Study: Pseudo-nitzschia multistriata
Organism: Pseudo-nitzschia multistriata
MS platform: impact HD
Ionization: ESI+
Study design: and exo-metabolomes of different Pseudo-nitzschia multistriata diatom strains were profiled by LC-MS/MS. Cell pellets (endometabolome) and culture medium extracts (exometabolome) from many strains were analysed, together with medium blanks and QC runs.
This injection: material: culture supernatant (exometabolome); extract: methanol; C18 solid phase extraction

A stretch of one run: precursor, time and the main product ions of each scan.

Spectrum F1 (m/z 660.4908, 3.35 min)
m/z (Th)  rel. int.
133.0504  100
89.0157  51
177.0833  39
283.1562  10
239.1272  9
371.2150  7
131.0353  7
134.0538  6
151.0668  6
657.3882  6
317.1958  6
643.4632  6
335.2078  5
660.4893  5
107.0294  5
175.0661  5
119.0470  5
658.4056  5
327.1902  5
86.9994  4
195.0960  4
658.4526  4

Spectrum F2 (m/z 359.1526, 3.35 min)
m/z (Th)  rel. int.
105.0300  100
219.0569  72
193.0746  72
191.0594  72
245.0756  65
323.1280  52
217.0786  43
104.9930  43
357.2499  36
115.0159  34
91.0117  32
281.1147  29
218.0476  29
219.0943  28
232.0649  28
192.0624  27
293.1180  25
204.0678  22
295.1319  22
215.0627  21
202.0523  20
95.0419  19

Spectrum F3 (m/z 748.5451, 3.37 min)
m/z (Th)  rel. int.
381.1356  100
253.0663  99
391.2344  84
315.1809  81
437.1903  77
131.0334  63
745.4494  60
323.1302  58
184.0466  53
155.0394  48
389.2153  46
177.0842  39
341.1355  39
133.0524  37
89.0176  32
107.0444  30
391.2706  29
679.4625  29
105.0301  28
393.1721  27
159.0840  26
746.4418  26

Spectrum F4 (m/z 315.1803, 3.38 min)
m/z (Th)  rel. int.
187.0844  100
199.0862  17
213.1029  16
171.0511  13
188.0879  13
315.1808  10
147.0473  9
227.1203  9
157.0330  8
145.0313  8
131.0497  7
209.1075  6
269.1719  6
173.0666  5

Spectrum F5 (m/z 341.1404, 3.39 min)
m/z (Th)  rel. int.
105.0293  100
245.0760  54
218.0497  34
227.1779  26
217.0768  25
204.0675  24
203.0605  20
232.0655  20
191.0590  20
160.0657  16
219.0547  16
323.1291  14
281.1131  12
221.0726  12
106.0331  12
280.1067  12
202.0519  11
219.0913  10
305.1190  9
95.0422  8
109.0614  8
91.0103  8

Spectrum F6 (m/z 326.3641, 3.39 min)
m/z (Th)  rel. int.
326.3645  100
186.1940  27
187.1974  3
209.0922  2
184.1788  2
104.9942  1
105.0289  1
98.9419  1

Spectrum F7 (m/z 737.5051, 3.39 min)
m/z (Th)  rel. int.
737.5062  100
735.4890  28
381.1356  18
382.1429  5
371.2290  4
397.1292  4
147.0475  3
372.3397  3
315.1788  2
365.2172  2
283.2457  2
372.2336  1
379.2368  1
277.1995  1
104.9929  1
184.0458  1
398.1366  1
363.2414  1

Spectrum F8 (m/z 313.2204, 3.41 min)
m/z (Th)  rel. int.
313.2201  100
187.0838  27
133.0294  22
109.0616  15
95.0433  11
107.0456  10
133.0654  9
121.0640  9
297.1115  8
81.0238  8
141.0941  7
119.0474  7
123.0797  7
135.0818  7
105.0295  7
93.0262  7
137.0611  6
161.1006  6
115.0160  6
147.0850  5
149.1004  5
209.1076  5

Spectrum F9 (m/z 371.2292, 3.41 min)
m/z (Th)  rel. int.
283.2454  100
371.2296  58
284.2506  17
324.3120  10

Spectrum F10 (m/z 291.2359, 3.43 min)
m/z (Th)  rel. int.
189.0641  100
148.9901  74
249.1643  44
243.1519  36
105.0284  36
133.0655  35
289.1424  30
121.0630  29
145.0671  27
147.0830  24
173.0675  24
133.0289  24
190.0671  22
157.0675  21
235.1252  21
274.1233  20
95.0417  19
175.0278  18
184.0942  18
169.0687  17
289.1945  17
183.0908  17

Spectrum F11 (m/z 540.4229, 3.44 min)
m/z (Th)  rel. int.
340.3084  100
283.2459  35
341.3114  23
540.4235  20
123.0799  15
102.0501  9
284.2490  7
366.3247  6

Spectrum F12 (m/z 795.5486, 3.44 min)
m/z (Th)  rel. int.
795.5487  100
133.0492  1
175.1040  1

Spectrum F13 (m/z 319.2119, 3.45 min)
m/z (Th)  rel. int.
151.0792  100
300.1794  57
133.0654  31
145.0678  28
107.0465  25
147.0844  23
119.0471  23
159.0854  20
319.2115  19
105.0294  18
301.1845  18
272.1834  17
149.0982  16
135.0814  16
93.0276  16
121.0634  15
161.1013  14
173.1036  13
255.1923  11
123.0435  11
109.0611  11
135.0451  11

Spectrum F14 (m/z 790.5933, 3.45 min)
m/z (Th)  rel. int.
117.0528  100
175.1038  85
233.1523  43
790.5959  20
291.2000  15
277.1981  11
787.4343  11
133.0507  10
788.4385  9
115.0374  9
349.2465  8
118.0559  8
176.1086  7
99.0395  7
177.0829  6
102.9974  6
184.0457  5
773.5745  5
234.1584  5
155.0377  4
173.0881  4

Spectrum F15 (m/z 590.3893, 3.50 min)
m/z (Th)  rel. int.
102.9981  100
277.1986  82
233.1679  69
165.0606  31
121.0274  29
86.9995  26
175.0679  23
147.0340  21
131.0345  20
133.0506  18
278.2021  16
234.1724  15
209.0928  13
590.3894  13
89.0158  12
461.2321  10
191.0653  10
135.0450  9
235.0955  9
329.1829  9
321.2290  7
163.0674  7

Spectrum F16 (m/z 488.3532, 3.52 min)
m/z (Th)  rel. int.
233.1681  100
121.0270  85
277.1985  71
133.0504  64
165.0605  62
89.0159  42
359.1962  36
147.0471  30
209.0931  25
177.0843  21
234.1716  20
278.2025  15
149.0629  12
471.3271  10
122.0313  10
315.1663  9
360.2000  8
166.0647  7
271.1360  7
135.0459  7
93.0271  6
159.0851  6

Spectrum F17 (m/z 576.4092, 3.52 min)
m/z (Th)  rel. int.
233.1679  100
277.1988  100
133.0500  77
89.0164  45
121.0257  44
165.0597  44
177.0828  43
102.9983  35
149.0629  29
147.0461  25
209.0910  20
278.2002  19
234.1718  19
447.2493  17
573.3906  16
559.3865  16
145.0685  13
131.0366  13
560.3882  13
119.0119  13
574.3596  12
175.0664  12

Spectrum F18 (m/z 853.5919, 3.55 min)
m/z (Th)  rel. int.
853.5925  100
851.5731  5
117.0524  1
481.2811  1
133.0508  1
184.0439  1
147.0855  1
850.5677  1
99.0389  1
177.0860  1
497.2737  1
834.5472  1

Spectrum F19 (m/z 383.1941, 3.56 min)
m/z (Th)  rel. int.
383.1941  100
327.1280  21
267.1010  9
281.1191  7
109.0606  4
328.1310  4
207.0367  3
95.0418  2
93.0269  2
123.0798  2
107.0448  2
145.0665  2
81.0219  2
135.0822  1
123.0412  1
133.0636  1
268.1038  1
91.0108  1
207.1129  1
111.0417  1
121.0275  1
121.0636  1

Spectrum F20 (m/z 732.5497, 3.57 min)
m/z (Th)  rel. int.
133.0507  100
89.0157  50
177.0830  50
547.3299  31
369.2292  21
732.5469  16
383.1917  9
134.0543  8
221.1129  8
115.0372  8
548.3344  7
175.0688  6
265.1427  6
371.2428  5
370.2357  5
131.0346  4
503.3021  4

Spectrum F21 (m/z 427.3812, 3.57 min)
m/z (Th)  rel. int.
324.3122  100
325.3151  24
277.0891  5
390.1786  4
326.3191  4

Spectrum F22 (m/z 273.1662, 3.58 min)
m/z (Th)  rel. int.
255.1541  100
240.1298  37
225.1048  36
157.0698  21
212.1313  21
256.1579  18
273.1667  17
197.1060  11
185.0681  10
226.1091  9
227.1575  9
241.1337  6
129.0335  6
175.0826  5
213.1363  4

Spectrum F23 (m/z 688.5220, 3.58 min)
m/z (Th)  rel. int.
133.0502  100
89.0156  46
177.0835  41
184.0454  37
503.3040  28
327.2368  14
688.5231  14
685.4525  10
504.3065  10
221.1156  8
685.4159  8
134.0546  7
686.4812  7
149.0629  7
383.1937  5
175.0669  5
369.1710  5
117.0524  4
283.1541  4

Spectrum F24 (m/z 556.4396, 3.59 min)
m/z (Th)  rel. int.
133.0505  100
89.0158  55
177.0834  40
371.2177  37
134.0537  8
553.3488  8
327.1873  7
372.2190  7
221.1167  5
554.3483  5

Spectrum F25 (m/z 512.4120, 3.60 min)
m/z (Th)  rel. int.
133.0506  100
89.0159  59
327.1874  50
177.0838  36
509.3199  21
283.1588  14
127.0017  14
328.1875  9
510.3246  9
239.1279  9
109.0613  6
493.3251  5
134.0539  5
85.0558  4
195.0977  4
121.0624  4
95.0427  4
510.3748  4
221.1134  4

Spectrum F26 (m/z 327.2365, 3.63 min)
m/z (Th)  rel. int.
327.2365  100
98.9422  13
228.2092  10
109.0616  8
137.0613  7
145.0680  7
133.0668  6
121.0641  6
81.0246  6
310.2995  6
157.0696  4
135.0820  4
325.2014  4
123.0781  4
95.0416  4
119.0486  4
149.0656  4
186.1929  4
125.0596  4
96.0472  4
107.0448  4
91.0102  3

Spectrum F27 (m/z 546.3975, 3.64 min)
m/z (Th)  rel. int.
528.4737  100
247.1863  70
133.0507  66
291.2159  63
165.0605  48
546.4035  47
121.0274  45
89.0159  43
543.3546  35
147.0473  31
529.4733  28
228.2104  27
177.0854  26
149.0649  22
163.1201  21
403.2223  21
209.0939  21
102.9984  18
510.4659  17
159.0838  17
135.0448  17
145.0668  16

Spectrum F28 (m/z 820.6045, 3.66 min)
m/z (Th)  rel. int.
133.0504  100
89.0157  53
177.0833  46
820.6026  29
257.2286  20
169.1655  18
221.1144  14
301.2571  12
117.0527  12
213.1965  10
803.5785  9
134.0537  7
99.0758  7
87.0000  7
804.5765  7
85.0567  7
175.0667  6
184.0459  6
131.0341  6
113.0935  5
737.5042  5
135.0669  5

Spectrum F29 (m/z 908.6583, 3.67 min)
m/z (Th)  rel. int.
413.2764  100
905.5678  81
906.5751  76
133.0493  70
117.0527  66
89.0160  56
175.1064  55
233.1497  54
177.0855  50
131.0335  47
157.0697  42
184.0450  41
546.4871  40
209.0899  38
469.3308  37
369.2441  36
199.1198  35
905.4524  34
115.0368  34
147.0867  33
191.0783  32
905.6634  32

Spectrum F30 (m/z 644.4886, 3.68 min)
m/z (Th)  rel. int.
133.0504  100
474.3736  76
89.0159  67
177.0834  51
406.2346  37
236.1273  36
627.4667  26
475.3775  20
388.2220  16
626.4630  15
257.2283  13
169.1655  13
85.0563  12
456.3614  11
213.1965  10
221.1149  9
117.0526  8
407.2385  8
134.0536  8
144.0678  7
628.4730  7
459.2720  7

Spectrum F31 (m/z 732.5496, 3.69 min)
m/z (Th)  rel. int.
133.0504  100
89.0154  63
177.0845  51
184.0450  25
649.4498  23
730.5404  21
729.4711  18
732.5414  17
369.2545  17
729.5289  15
355.2710  15
221.1156  15
169.1637  15
99.0750  14
145.0657  14
257.2286  14
165.0592  13
85.0566  13
309.1740  12
344.2998  12
265.1437  11
730.4724  11

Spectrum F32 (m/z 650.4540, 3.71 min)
m/z (Th)  rel. int.
184.0456  100
650.4533  77
390.2396  9
498.3733  8
127.0025  8
185.0501  7
236.1274  6
171.1096  5

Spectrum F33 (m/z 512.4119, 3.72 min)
m/z (Th)  rel. int.
89.0157  100
133.0504  95
177.0838  31
85.0562  16
327.1866  15
169.1643  13
257.2281  13
184.0474  9
509.3183  9
495.3849  8
117.0531  7
123.0424  7
135.0491  7
283.1560  7
510.3182  6
239.1300  6
90.0195  6
97.0588  5
107.0299  5
147.0814  5
71.0374  5
95.0423  5

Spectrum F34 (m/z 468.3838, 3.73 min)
m/z (Th)  rel. int.
89.0161  100
133.0504  100
85.0579  22
177.0836  21
283.1570  21
195.0972  19
466.5283  14
113.0930  12
145.0674  11
159.0859  11
242.2277  11
147.0836  10
107.0468  9
109.0599  9
119.0467  9
169.1651  8
165.0627  8
133.0282  8
93.0289  7
123.0429  7
239.1261  7
161.0995  7

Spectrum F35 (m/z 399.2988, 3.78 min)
m/z (Th)  rel. int.
399.2990  100
148.9904  21
240.0809  8
268.0791  7
266.0620  4
267.0686  3
369.1821  3
269.0833  2
149.9951  2
311.2798  2
252.0434  2
296.1142  1
239.0732  1
241.0850  1
285.0793  1
397.2782  1

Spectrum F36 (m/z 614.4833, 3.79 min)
m/z (Th)  rel. int.
133.0506  100
89.0158  46
177.0830  42
415.2464  26
611.3506  9
221.1160  9
597.4587  8
612.3879  7
416.2512  6
134.0538  6
178.0865  5
283.1595  5

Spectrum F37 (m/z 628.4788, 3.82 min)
m/z (Th)  rel. int.
628.4786  100
474.3736  42
390.2393  28
236.1271  21
475.3774  12
372.2275  7
456.3597  6
391.2417  5
144.0681  4
237.1316  3
476.3827  2
457.3678  2

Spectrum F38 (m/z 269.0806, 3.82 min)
m/z (Th)  rel. int.
241.0470  100
213.0130  60
269.0808  57
225.0130  21
240.0373  14
98.9414  12
239.0308  11
242.0487  10
71.9969  10
197.0149  10
214.0157  9
254.0581  8
226.0204  8
184.0049  7
135.0824  7
136.9722  6
243.0455  6
253.0481  6
119.0495  5
128.0683  5
105.0297  5
156.1072  5

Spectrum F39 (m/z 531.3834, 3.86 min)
m/z (Th)  rel. int.
531.3830  100
119.0473  62
529.3682  18
133.0292  16
121.0631  5
263.1066  5
135.0453  5
120.0519  4
397.1768  4
133.0649  3
114.0542  3

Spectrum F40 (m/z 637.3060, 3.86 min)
m/z (Th)  rel. int.
581.2416  100
525.1765  41
393.0766  41
337.0103  35
582.2447  35
637.3066  25
526.1813  11
469.1114  9
147.0833  8
394.0799  7
583.2479  6
239.0251  5

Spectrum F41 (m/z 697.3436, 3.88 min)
m/z (Th)  rel. int.
659.2888  100
581.2411  92
637.3060  55
582.2446  31
660.2924  27
525.1769  25
638.3076  18
393.0777  15
526.1805  8
583.2484  6
337.0101  6
307.2463  5
199.1429  5
639.3121  5
171.1095  4

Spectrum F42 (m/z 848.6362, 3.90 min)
m/z (Th)  rel. int.
133.0503  100
89.0159  50
177.0831  46
848.6356  28
197.2001  14
221.1143  11
285.2608  10
117.0527  9
329.2918  8
831.6121  8
85.0570  8
175.0671  7
127.1109  7
265.1456  7
86.9996  6
765.5382  6
134.0547  6
131.0352  6
241.2338  5
832.6179  5
635.3871  4
155.1487  4

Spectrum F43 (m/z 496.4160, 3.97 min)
m/z (Th)  rel. int.
133.0503  100
89.0158  86
177.0834  36
283.1577  25
85.0568  16
239.1275  11
134.0533  8
197.1997  8
479.3911  7
71.0374  7
195.0956  7
107.0304  4

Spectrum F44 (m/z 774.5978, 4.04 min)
m/z (Th)  rel. int.
133.0503  100
177.0835  53
89.0159  46
774.5982  24
221.1149  13
757.5734  13
211.2185  11
117.0525  10
299.2792  9
343.3079  7
85.0562  7
134.0534  7
86.9997  6
175.0681  6
141.1300  6
99.0757  6
758.5748  5
127.1108  5
155.1474  5
265.1448  5
178.0881  5
97.0589  4

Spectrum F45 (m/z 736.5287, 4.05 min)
m/z (Th)  rel. int.
736.5296  100
309.2632  4

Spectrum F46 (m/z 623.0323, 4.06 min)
m/z (Th)  rel. int.
623.0328  100
540.0020  92
477.9832  32
558.0137  30
475.9865  24
133.0510  21
393.9601  18
455.9802  17
89.0162  17
620.4238  13
413.9676  13
415.9613  13
541.0066  12
177.0829  10
621.4224  8
331.9408  7
351.9494  6
289.9281  5
457.9770  5
559.0157  5
395.9579  5
619.4144  4

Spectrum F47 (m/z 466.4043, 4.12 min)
m/z (Th)  rel. int.
133.0507  100
89.0159  94
239.1279  43
85.0576  22
177.0832  19
195.0950  17
151.0644  9
71.0376  8
200.2114  7
449.3777  7
464.3411  6
463.3316  6
240.1322  6
137.0976  5
134.0565  4
211.2192  4

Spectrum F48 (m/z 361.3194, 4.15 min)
m/z (Th)  rel. int.
284.2766  100
359.2263  35
148.9896  34
285.2877  23
137.0602  10
139.0741  8
123.0410  8
286.2826  7
135.0843  7
303.1128  6
95.0062  6
163.1239  5
191.0641  5

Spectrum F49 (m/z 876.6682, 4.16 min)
m/z (Th)  rel. int.
133.0502  100
177.0833  58
89.0156  48
876.6682  42
313.2964  18
221.1141  15
859.6391  13
117.0528  11
357.3226  10
225.2346  9
85.0555  8
134.0542  7
860.6403  7
175.0672  7
265.1445  6
86.9992  5
111.0778  5
169.1669  5
269.2662  5
178.0871  5
131.0343  5
155.1479  5

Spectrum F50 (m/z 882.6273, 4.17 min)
m/z (Th)  rel. int.
882.6259  100
879.6053  5
173.1277  4
880.6052  3
217.0807  2
794.5730  2
115.0744  2
133.0504  2
177.0845  1
793.5743  1
879.4929  1
333.1964  1
279.1063  1
387.1857  1
121.0228  1
159.0403  1
145.0883  1
150.0807  1
179.0428  1
583.3932  1
151.1136  1
367.2000  1

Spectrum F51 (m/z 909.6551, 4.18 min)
m/z (Th)  rel. int.
909.6550  100
907.6383  11
173.1240  1

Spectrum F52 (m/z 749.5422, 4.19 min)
m/z (Th)  rel. int.
749.5419  100
310.2953  2
132.0307  1
133.0515  1
747.5275  1

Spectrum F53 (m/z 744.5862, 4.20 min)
m/z (Th)  rel. int.
133.0504  100
89.0159  56
177.0834  55
744.5851  19
310.2958  16
184.0461  14
727.5589  14
313.2947  14
221.1148  12
117.0532  9
85.0569  9
225.2344  9
503.3028  8
357.3217  6
99.0756  6
155.1465  5
178.0847  5
728.5635  5
71.0371  5
265.1472  5
283.1582  4

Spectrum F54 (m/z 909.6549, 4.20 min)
m/z (Th)  rel. int.
909.6534  100
907.6406  75

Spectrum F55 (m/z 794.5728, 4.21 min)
m/z (Th)  rel. int.
794.5724  100
184.0471  33
310.2958  32
791.5393  19
227.1793  17
255.2133  15
209.1646  15
191.1528  14
237.1993  13
149.0990  12
792.5511  12
239.0719  11
219.1871  8
792.4886  7
115.0373  7
256.2169  7
89.0154  7
275.0959  6
95.0441  6
177.0837  6
117.0491  6
777.6053  6

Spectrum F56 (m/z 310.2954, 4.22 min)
m/z (Th)  rel. int.
310.2952  100
71.9965  55
114.0526  24
142.0887  18
128.0703  16
156.1068  11
170.1239  7
100.0342  6
184.1416  5
198.1583  5
226.1945  4
254.2292  3
83.0397  3
212.1763  3
149.0994  3
268.2838  3
240.2088  2
97.0583  2

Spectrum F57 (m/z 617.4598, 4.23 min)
m/z (Th)  rel. int.
617.4595  100
310.2954  14
311.2986  2
540.0034  2
357.0547  1
615.4447  1
358.0549  1
477.9840  1
356.0580  1
286.9909  1

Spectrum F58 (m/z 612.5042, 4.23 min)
m/z (Th)  rel. int.
355.0579  100
284.9922  59
223.0403  42
356.0587  35
299.0451  28
371.0899  27
359.0157  27
357.0558  22
225.0212  22
167.0251  15
133.0510  14
285.9928  13
303.0037  12
89.0159  11
373.0746  11
72.9989  10
286.9887  9
372.0890  9
224.0405  9
360.0183  9
91.0142  8
177.0825  7

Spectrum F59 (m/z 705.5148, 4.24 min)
m/z (Th)  rel. int.
705.5128  100
703.4929  24
310.2944  14
184.0438  10
702.5045  6
149.1002  4
89.0148  3
413.2419  3
311.1290  3
340.3036  3
93.0285  3
161.0999  3
332.2810  3
380.3050  3
111.0405  3
293.1737  3
343.1200  2
377.2948  2
107.0455  2
351.1684  2
116.0326  2
549.3664  2

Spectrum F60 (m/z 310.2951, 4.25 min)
m/z (Th)  rel. int.
310.2953  100
71.9964  54
256.2434  42
114.0522  28
128.0708  23
142.0885  18
156.1058  14
170.1239  9
100.0338  6
184.1409  5
257.2489  5
198.1588  4
254.2288  3
268.2418  3
226.1945  3
102.0505  3
240.2120  3
268.2802  3
95.0437  3
97.0585  2
83.0398  2
212.1770  2

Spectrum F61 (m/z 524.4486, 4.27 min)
m/z (Th)  rel. int.
522.5927  100
269.0797  24
89.0159  24
133.0502  22
521.3375  20
521.3748  20
123.0801  19
123.0418  17
121.0635  15
128.0370  10
109.0614  10
169.0623  8
522.4156  8
107.0435  8
108.0433  7
117.0538  7
144.0130  7
522.3452  7
139.0749  7
521.2581  7
298.2971  7
493.2673  7

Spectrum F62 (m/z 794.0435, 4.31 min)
m/z (Th)  rel. int.
133.0502  100
177.0833  60
89.0156  56
166.0593  24
188.0761  20
221.1153  18
794.0437  16
283.1569  15
144.0433  14
791.5631  11
265.1436  11
175.0674  11
377.2077  11
117.0532  10
210.0907  10
134.0543  10
333.1754  9
184.0455  9
341.3289  9
131.0354  7
232.1088  7
421.2359  6

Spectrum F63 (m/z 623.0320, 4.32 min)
m/z (Th)  rel. int.
623.0317  100
540.0034  89
477.9833  32
558.0164  26
475.9871  19
393.9620  18
455.9836  18
415.9637  13
413.9682  12
331.9404  9
541.0060  8
351.9478  8
621.4291  7
289.9252  5
457.9762  5
478.9863  5
287.9318  4
353.9452  4
333.9374  4
291.9207  4
269.9177  4
